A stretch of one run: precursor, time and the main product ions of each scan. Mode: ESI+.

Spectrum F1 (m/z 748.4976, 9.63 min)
MZ:
748.501 746.478 745.473 639.494 623.492 622.488 621.485 620.474 619.467 603.529 601.509 600.511 599.505 575.493 574.492 573.489 485.268 468.256 467.253 263.232 167.006 148.995
Height:
336 48 122 40 88 263 636 35 89 34 37 101 236 39 79 173 38 54 172 40 38 1000

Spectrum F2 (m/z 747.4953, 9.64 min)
MZ:
747.495 745.477 744.464 623.491 622.487 621.485 620.474 619.472 604.527 603.529 602.521 601.517 600.507 599.501 574.490 573.488 468.260 467.253 263.235 148.995 109.100
Height:
597 137 119 52 236 507 38 61 37 172 81 45 103 254 100 199 52 133 42 1000 42

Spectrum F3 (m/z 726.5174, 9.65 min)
MZ:
723.485 601.511 600.507 599.503 598.490 597.485 575.494 338.275 337.272 263.235 245.223 184.072 183.040 148.996 137.131 123.115 109.099 95.085 81.069
Height:
84 91 362 1000 50 131 35 41 169 129 48 71 87 88 41 51 39 46 37

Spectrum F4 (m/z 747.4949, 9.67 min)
MZ:
747.496 745.473 744.465 639.489 623.496 622.489 621.486 620.472 619.471 603.527 602.525 601.514 600.508 599.504 574.492 573.490 485.265 468.258 467.253 263.236 148.995 95.083
Height:
959 109 101 49 81 348 889 41 67 141 79 76 152 325 85 235 44 38 208 57 1000 50

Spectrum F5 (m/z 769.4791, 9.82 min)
MZ:
769.477 767.492 643.530 601.508 600.512 599.506 574.518 573.482 489.233 467.250 325.207 195.000 184.072 183.036 135.113
Height:
1000 109 65 39 62 138 47 130 79 135 171 416 163 50 39

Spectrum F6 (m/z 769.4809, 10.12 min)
MZ:
769.479 767.467 644.533 627.533 599.492 573.489 387.290 331.268 325.210 323.195 195.004 184.068
Height:
1000 108 63 54 101 111 87 55 106 68 66 69

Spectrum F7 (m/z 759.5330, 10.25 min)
MZ:
756.556 575.495 574.492 573.488 335.256 313.274 239.234 184.071 183.039
Height:
38 104 331 1000 33 53 42 391 53

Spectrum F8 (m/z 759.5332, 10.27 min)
MZ:
756.554 575.496 574.491 573.488 313.272 239.235 184.071 183.040 121.099
Height:
31 98 342 1000 43 46 388 48 30

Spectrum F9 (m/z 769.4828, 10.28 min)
MZ:
769.479 767.462 599.506 489.234 487.223 469.270 467.252 465.236 387.280 331.262 328.232 327.227 323.194 195.003 184.072 170.976
Height:
1000 34 94 57 54 45 62 33 31 47 52 66 52 54 54 37

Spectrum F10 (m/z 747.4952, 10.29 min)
MZ:
747.495 745.473 744.463 639.495 623.494 622.489 621.486 601.512 600.508 599.504 469.271 467.252 465.236 184.071 167.005 148.995
Height:
769 36 50 36 58 290 666 38 127 279 53 42 69 38 32 1000

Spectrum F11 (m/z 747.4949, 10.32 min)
MZ:
747.495 744.464 639.499 623.494 622.489 621.485 601.509 600.507 599.504 469.269 467.251 465.237 184.071 167.005 148.995
Height:
775 58 31 58 294 642 35 124 279 51 35 92 40 33 1000

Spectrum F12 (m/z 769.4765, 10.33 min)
MZ:
769.478 600.497 599.500 491.249 487.213 469.270 465.242 331.263 327.226 324.199 323.189 184.069 170.978
Height:
1000 34 116 37 82 32 68 38 61 33 73 48 80

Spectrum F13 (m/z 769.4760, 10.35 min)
MZ:
769.477 767.456 643.535 599.505 573.483 487.208 469.271 465.236 327.224 325.216 323.194 195.000 184.074 183.039 170.977
Height:
1000 36 27 90 27 33 40 56 48 27 57 37 45 33 62

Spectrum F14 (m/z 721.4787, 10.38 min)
MZ:
721.479 613.480 600.507 599.503 597.480 596.472 595.469 574.492 573.487 465.237 443.253 339.288 335.257 265.250 261.220 183.039 149.129 148.995 135.114 121.099 109.100 95.084
Height:
660 31 199 1000 58 241 529 115 271 83 37 73 49 51 63 68 36 787 52 60 46 48

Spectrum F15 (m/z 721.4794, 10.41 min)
MZ:
721.480 613.480 600.508 599.504 597.480 596.473 595.470 574.492 573.488 465.238 443.253 339.289 335.257 317.245 265.250 261.220 183.039 149.131 148.995 135.115 121.099 109.100
Height:
638 34 207 1000 51 208 486 109 263 76 36 72 51 32 53 68 69 47 711 55 52 47

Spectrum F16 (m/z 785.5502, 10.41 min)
MZ:
782.571 601.512 600.508 599.504 339.289 265.251 184.071 183.040 135.114 121.100
Height:
37 81 362 1000 44 34 432 45 38 31

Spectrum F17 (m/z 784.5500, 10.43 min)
MZ:
782.574 601.511 600.507 599.504 573.492 339.288 265.251 261.221 184.071 183.039 135.114
Height:
40 98 439 1000 34 34 48 37 489 63 32

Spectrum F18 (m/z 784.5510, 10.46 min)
MZ:
782.569 601.510 600.507 599.503 573.490 339.287 265.249 261.220 184.071 183.040
Height:
49 84 467 1000 30 36 33 31 467 62

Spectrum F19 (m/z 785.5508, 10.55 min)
MZ:
601.512 600.508 599.503 573.491 339.288 265.252 261.220 184.071 183.042 121.099
Height:
95 366 1000 33 43 54 42 265 43 39

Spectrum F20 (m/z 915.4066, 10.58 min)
MZ:
769.478 749.504 748.498 747.495 745.470 744.463 743.463 623.495 622.490 621.485 600.509 599.506 148.995
Height:
53 179 526 1000 63 111 161 42 223 513 47 98 455

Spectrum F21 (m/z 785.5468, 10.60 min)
MZ:
601.508 600.507 599.504 339.284 265.250 184.071 183.039
Height:
93 376 1000 35 49 261 55

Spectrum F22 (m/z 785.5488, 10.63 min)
MZ:
601.512 600.508 599.504 335.257 265.251 261.219 184.071 183.040
Height:
100 427 1000 33 48 43 292 49

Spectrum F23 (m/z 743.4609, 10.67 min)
MZ:
743.461 639.496 622.490 621.486 601.515 600.506 599.503 487.280 469.270 465.237 265.249 184.073 148.996 135.115 121.098
Height:
268 44 141 785 32 136 489 31 61 143 39 32 1000 37 39

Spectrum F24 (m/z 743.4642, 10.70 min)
MZ:
743.463 639.497 622.490 621.486 601.508 600.507 599.503 469.267 465.237 265.250 195.000 184.071 167.007 148.995 135.115 121.101 95.084
Height:
289 48 139 695 34 121 452 52 126 39 35 38 35 1000 36 41 39

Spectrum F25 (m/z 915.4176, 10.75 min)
MZ:
769.486 749.496 748.496 747.494 745.471 744.468 743.462 622.489 621.483 600.507 599.510 465.247 148.995
Height:
43 100 395 1000 68 166 116 148 359 89 77 45 360

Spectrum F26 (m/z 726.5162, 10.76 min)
MZ:
723.488 601.511 600.507 599.504 597.484 339.289 335.256 317.246 265.251 261.219 183.040 155.008 149.130 148.995 135.115 121.099 109.100 95.084
Height:
37 83 363 1000 45 104 58 32 58 72 77 34 38 58 71 53 33 43

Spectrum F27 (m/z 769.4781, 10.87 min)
MZ:
769.479 767.472 766.480 599.505 491.249 489.235 488.221 487.219 470.268 469.270 467.252 465.236 328.227 327.228 325.212 323.189 211.009 184.072 170.979
Height:
1000 35 15 26 69 31 29 96 21 59 26 57 15 70 31 98 18 30 41

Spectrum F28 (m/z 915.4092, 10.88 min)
MZ:
769.468 750.501 749.505 748.496 747.494 746.484 745.467 744.466 743.463 622.486 621.484 600.499 599.504 465.247 170.979 148.995
Height:
45 34 98 495 1000 30 87 150 187 106 331 35 82 36 33 274

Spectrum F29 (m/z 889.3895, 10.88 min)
MZ:
744.462 743.451 723.484 722.481 721.477 717.440 596.476 595.469 573.492 465.235 148.995
Height:
73 50 82 464 1000 58 170 393 133 92 467

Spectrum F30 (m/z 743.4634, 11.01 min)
MZ:
743.461 741.446 639.498 622.488 621.486 619.471 600.506 599.505 561.486 487.221 469.267 467.252 466.237 465.236 301.212 261.218 195.001 170.978 167.005 148.995 121.098 95.085
Height:
720 48 52 194 732 59 130 554 67 57 50 32 35 166 44 38 101 34 36 1000 47 35

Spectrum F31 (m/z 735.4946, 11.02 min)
MZ:
735.496 733.474 732.468 731.468 627.492 611.490 610.493 609.485 589.507 588.504 587.505 575.503 549.489 548.472 547.471 467.254 455.252 455.225 263.233 251.240 167.006 148.995
Height:
953 81 245 51 46 69 283 637 49 152 321 59 100 39 50 75 51 31 31 41 71 1000

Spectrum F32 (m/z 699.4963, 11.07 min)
MZ:
699.490 697.479 576.506 575.502 574.491 573.489 572.474 571.470 550.490 549.489 441.237 335.257 313.272 261.219 239.233 237.221 183.040 148.996 135.114 121.099 109.100 95.083
Height:
57 714 61 141 404 893 209 521 175 355 135 49 95 80 80 46 59 1000 52 56 59 78

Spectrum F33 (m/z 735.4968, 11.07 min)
MZ:
735.495 733.469 732.469 627.495 613.515 611.485 610.490 609.486 589.518 588.508 587.506 551.496 550.490 549.487 467.253 455.253 313.272 263.232 251.233 183.042 148.995 135.116
Height:
1000 86 208 59 33 63 302 735 40 183 383 40 148 559 101 63 35 32 32 30 990 47

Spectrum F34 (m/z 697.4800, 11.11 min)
MZ:
697.479 589.480 575.503 574.492 573.487 572.475 571.471 550.492 549.489 443.254 441.237 239.236 237.220 148.995
Height:
626 31 82 52 181 203 453 124 372 48 114 51 33 1000

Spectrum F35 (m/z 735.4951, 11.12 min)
MZ:
735.497 733.473 732.462 611.492 610.490 609.486 588.509 587.506 551.496 550.492 549.489 467.253 455.252 313.275 239.235 237.221 183.038 149.999 148.995 135.115
Height:
599 53 101 34 205 470 91 191 94 330 1000 60 45 47 58 46 59 35 676 47

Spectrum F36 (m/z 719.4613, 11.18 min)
MZ:
719.461 598.489 597.486 596.475 595.470 576.509 575.504 574.490 573.489 549.489 469.270 465.235 464.221 463.219 443.253 442.243 441.237 301.211 299.195 170.977 148.995 135.114
Height:
1000 42 238 77 213 39 180 38 106 61 23 80 24 85 51 26 100 72 45 54 624 22

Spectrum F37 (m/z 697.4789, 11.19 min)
MZ:
697.479 589.482 575.504 573.484 572.473 571.471 550.491 549.488 443.253 441.237 239.235 237.220 148.995 95.083
Height:
646 31 60 63 196 459 146 385 51 117 40 41 1000 34

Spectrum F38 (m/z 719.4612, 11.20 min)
MZ:
719.462 598.485 597.483 596.473 595.471 576.508 575.504 574.488 573.490 549.490 469.272 465.236 464.222 463.218 443.250 442.241 441.236 302.213 301.210 299.196 170.976 148.995
Height:
1000 31 226 46 115 52 160 36 74 30 17 63 26 90 54 33 110 21 81 47 55 496

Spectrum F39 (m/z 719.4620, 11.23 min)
MZ:
719.461 598.490 597.485 596.473 595.471 576.507 575.504 574.490 573.490 549.490 469.269 465.234 464.226 463.221 443.253 442.241 441.236 301.208 299.193 237.218 170.976 148.995
Height:
1000 47 203 44 103 31 178 29 58 40 17 58 21 81 37 25 118 73 39 17 46 438

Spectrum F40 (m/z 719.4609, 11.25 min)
MZ:
719.461 598.488 597.486 596.473 595.472 576.506 575.504 574.497 573.486 549.486 469.265 465.235 464.224 463.218 443.254 442.238 441.238 301.209 299.193 170.977 148.996 135.117
Height:
1000 37 221 35 90 40 170 17 46 32 22 49 19 89 42 24 111 88 42 59 449 17

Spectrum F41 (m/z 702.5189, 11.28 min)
MZ:
700.487 699.486 698.480 577.511 576.506 575.503 574.485 573.479 572.476 551.496 550.489 443.248 339.288 265.249 237.220 183.040 150.997 150.000 148.995 135.115 121.097 95.085
Height:
111 542 59 78 398 1000 155 479 100 268 70 55 91 65 72 129 56 95 606 56 58 63

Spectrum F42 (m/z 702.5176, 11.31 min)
MZ:
700.487 699.486 698.479 577.510 576.507 575.503 574.484 573.479 572.474 551.496 550.495 442.242 339.286 311.256 265.247 183.039 151.000 149.999 148.995 135.115 109.099 95.085
Height:
136 553 53 104 384 1000 134 505 86 233 94 50 85 60 73 103 72 69 564 75 52 61

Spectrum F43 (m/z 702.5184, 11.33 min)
MZ:
700.489 699.486 577.512 576.507 575.503 574.484 573.480 572.471 551.494 550.490 442.241 339.288 237.220 183.039 151.000 149.999 148.995 135.115 123.114 121.099 109.100 95.084
Height:
129 479 92 354 1000 88 414 85 244 66 59 92 75 103 69 66 659 73 49 74 60 51

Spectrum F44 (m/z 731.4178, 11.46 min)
MZ:
731.419 551.486 550.492 549.487 496.201 495.190 494.192 493.192 313.271 313.149 311.255 311.149 258.960 256.976 239.236 237.218 199.003 189.004 183.041 148.996 97.101
Height:
161 47 299 1000 38 113 39 103 69 37 39 107 43 87 38 87 40 42 88 66 40

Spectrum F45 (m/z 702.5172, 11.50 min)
MZ:
700.489 699.487 577.507 576.507 575.502 574.487 573.481 552.495 551.496 550.489 339.289 311.255 265.251 237.221 219.210 183.039 150.997 149.997 148.995 135.114 121.098 109.099
Height:
95 485 90 379 1000 104 352 50 224 52 66 69 56 68 46 95 55 48 465 61 48 45

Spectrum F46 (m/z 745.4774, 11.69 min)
MZ:
745.477 743.464 622.488 621.488 600.508 599.505 492.263 491.248 469.271 467.247 465.232 464.220 463.219 442.241 441.236 328.225 327.225 323.195 299.196 195.001 170.978 148.996
Height:
1000 121 14 60 16 26 10 30 43 11 14 14 78 10 67 16 81 10 46 12 65 80

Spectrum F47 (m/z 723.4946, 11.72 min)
MZ:
723.495 721.472 720.465 719.463 599.495 598.488 597.487 595.469 577.512 576.508 575.504 573.489 469.268 465.237 442.242 441.237 148.996
Height:
717 170 371 47 57 193 539 57 30 144 325 37 40 32 51 126 1000

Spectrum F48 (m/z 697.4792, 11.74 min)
MZ:
697.479 575.502 573.477 572.473 571.471 550.493 549.488 443.250 442.237 441.237 239.234 237.220 148.995
Height:
610 64 36 177 445 146 373 45 34 107 31 30 1000

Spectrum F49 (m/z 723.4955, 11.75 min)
MZ:
723.495 721.473 720.465 719.461 599.495 598.490 597.486 595.470 577.511 576.508 575.504 573.490 469.267 442.241 441.236 148.995
Height:
731 162 403 46 44 222 563 72 32 141 339 36 42 48 120 1000

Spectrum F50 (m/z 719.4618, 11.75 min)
MZ:
719.462 717.446 615.499 598.486 597.486 595.469 576.506 575.503 573.490 469.265 465.236 464.226 463.220 443.253 442.242 441.238 302.217 301.210 299.195 237.221 170.977 148.995
Height:
1000 20 22 43 270 40 42 194 22 21 42 21 104 47 23 118 16 87 44 16 56 412

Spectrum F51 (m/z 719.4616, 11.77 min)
MZ:
719.461 717.452 615.496 598.487 597.487 595.469 576.506 575.504 573.489 469.265 465.236 464.223 463.218 444.256 443.252 442.243 441.237 302.215 301.210 299.195 170.978 148.995
Height:
1000 16 15 43 247 46 35 180 23 16 47 17 87 12 40 19 122 15 84 45 56 386

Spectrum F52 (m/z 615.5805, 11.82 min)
MZ:
615.581
Height:
1000

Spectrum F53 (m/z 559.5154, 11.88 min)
MZ:
559.518 559.417 559.369
Height:
1000 38 35

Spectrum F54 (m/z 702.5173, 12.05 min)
MZ:
700.487 699.485 577.511 576.507 575.504 574.493 573.477 572.475 551.496 550.488 442.240 313.274 265.252 263.238 239.237 237.221 183.039 150.000 148.996 121.099 109.101 95.084
Height:
79 310 73 414 1000 68 248 78 113 58 45 49 74 63 43 51 48 52 288 55 46 47

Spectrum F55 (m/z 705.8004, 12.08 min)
MZ:
705.803 690.471 690.127 577.511 576.508 394.246 155.007
Height:
1000 67 80 307 586 79 119

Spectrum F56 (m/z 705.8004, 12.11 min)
MZ:
705.801 690.452 690.129 577.514 576.507 575.501 187.035 183.039
Height:
1000 90 88 234 595 61 70 84

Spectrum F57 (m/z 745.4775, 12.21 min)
MZ:
745.477 743.461 623.499 621.486 601.525 491.250 490.239 489.234 469.268 468.256 467.253 465.235 463.218 443.251 441.237 327.228 325.212 302.214 301.210 299.194 170.977 148.995
Height:
1000 45 10 16 11 12 19 61 13 18 63 31 21 19 23 26 32 10 56 18 49 38

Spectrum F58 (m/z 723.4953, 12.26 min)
MZ:
723.495 721.473 720.465 615.495 599.492 598.490 597.486 595.469 577.511 576.507 575.504 467.253 443.252 441.237 148.995
Height:
877 73 151 31 59 293 635 31 33 166 362 92 33 41 1000

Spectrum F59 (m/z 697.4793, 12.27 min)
MZ:
697.480 589.480 575.504 573.484 572.472 571.471 551.496 550.491 549.488 443.251 441.238 239.236 237.219 148.995
Height:
731 46 174 34 203 451 33 160 383 44 126 33 41 1000

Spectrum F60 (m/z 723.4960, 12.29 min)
MZ:
723.495 721.474 720.464 615.495 599.494 598.489 597.487 595.472 577.509 576.508 575.505 467.254 443.252 148.995
Height:
830 77 144 46 44 258 620 31 33 138 365 93 44 1000

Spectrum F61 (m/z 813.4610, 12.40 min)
MZ:
747.479 746.482 745.476 743.463
Height:
108 427 1000 42

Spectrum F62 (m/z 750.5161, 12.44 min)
MZ:
750.517 748.493 747.485 746.481 625.505 624.512 623.505 622.487 621.491 602.526 601.521 599.505 490.235 489.239 469.260 468.252 467.251 466.238 326.211 301.210 263.232 148.996
Height:
246 320 1000 168 47 186 442 89 192 84 234 43 62 42 82 52 106 40 34 38 31 846

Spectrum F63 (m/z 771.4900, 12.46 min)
MZ:
771.492 769.474 702.639 491.254 489.228 469.274 467.257 465.245 327.229 325.210 195.002 170.978
Height:
1000 304 46 43 55 35 36 27 64 55 93 43

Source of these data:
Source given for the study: food metagenome
MS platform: maXis
Study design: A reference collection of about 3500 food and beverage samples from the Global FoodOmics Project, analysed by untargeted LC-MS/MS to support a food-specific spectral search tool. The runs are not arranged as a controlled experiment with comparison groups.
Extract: ethanol
Material: food and beverage
Method: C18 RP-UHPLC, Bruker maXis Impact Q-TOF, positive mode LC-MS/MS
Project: Global Foodomics dataset 3500
MassIVE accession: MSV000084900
